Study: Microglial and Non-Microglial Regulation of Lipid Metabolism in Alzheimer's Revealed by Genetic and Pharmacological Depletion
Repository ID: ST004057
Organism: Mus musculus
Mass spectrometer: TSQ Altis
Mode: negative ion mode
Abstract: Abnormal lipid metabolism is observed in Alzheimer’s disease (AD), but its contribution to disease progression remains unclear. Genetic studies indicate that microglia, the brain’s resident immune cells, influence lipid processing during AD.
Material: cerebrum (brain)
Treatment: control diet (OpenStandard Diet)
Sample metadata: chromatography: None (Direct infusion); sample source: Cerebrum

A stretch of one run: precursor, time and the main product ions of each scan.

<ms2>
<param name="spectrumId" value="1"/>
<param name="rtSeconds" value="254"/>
<mz>511.849 514.750 515.452</mz>
<RelativeIntensity>415 1000 67</RelativeIntensity>
</ms2>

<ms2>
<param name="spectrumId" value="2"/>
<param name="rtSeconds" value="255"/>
<mz>512.417 564.665 565.167 566.503 679.000</mz>
<RelativeIntensity>184 1000 86 963 141</RelativeIntensity>
</ms2>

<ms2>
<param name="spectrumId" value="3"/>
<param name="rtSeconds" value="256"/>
<mz>700.251 701.583 818.250 821.251</mz>
<RelativeIntensity>1000 138 688 700</RelativeIntensity>
</ms2>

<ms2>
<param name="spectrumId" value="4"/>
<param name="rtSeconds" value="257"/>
<mz>537.337 776.583 834.167</mz>
<RelativeIntensity>1000 465 508</RelativeIntensity>
</ms2>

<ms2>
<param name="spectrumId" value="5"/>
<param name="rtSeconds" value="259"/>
<mz>703.833 829.250</mz>
<RelativeIntensity>1000 103</RelativeIntensity>
</ms2>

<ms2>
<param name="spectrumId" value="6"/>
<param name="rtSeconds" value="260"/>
<mz>550.625 551.446 554.250 564.752</mz>
<RelativeIntensity>496 1000 195 372</RelativeIntensity>
</ms2>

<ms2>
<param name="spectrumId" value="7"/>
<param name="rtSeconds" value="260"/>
<mz>783.917</mz>
<RelativeIntensity>1000</RelativeIntensity>
</ms2>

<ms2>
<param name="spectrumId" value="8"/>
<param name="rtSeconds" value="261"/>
<mz>564.529 565.671 696.333 699.585 765.167 822.167 823.420</mz>
<RelativeIntensity>760 163 22 59 239 1000 647</RelativeIntensity>
</ms2>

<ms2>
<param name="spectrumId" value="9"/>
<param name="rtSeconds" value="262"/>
<mz>550.578 813.334</mz>
<RelativeIntensity>102 1000</RelativeIntensity>
</ms2>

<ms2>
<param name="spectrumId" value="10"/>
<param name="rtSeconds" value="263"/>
<mz>544.001 747.584 809.500 810.502</mz>
<RelativeIntensity>527 261 1000 350</RelativeIntensity>
</ms2>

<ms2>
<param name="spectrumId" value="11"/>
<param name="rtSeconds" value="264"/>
<mz>881.453</mz>
<RelativeIntensity>1000</RelativeIntensity>
</ms2>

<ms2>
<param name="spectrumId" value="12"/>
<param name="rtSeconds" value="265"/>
<mz>550.518 551.500 552.417</mz>
<RelativeIntensity>1000 25 25</RelativeIntensity>
</ms2>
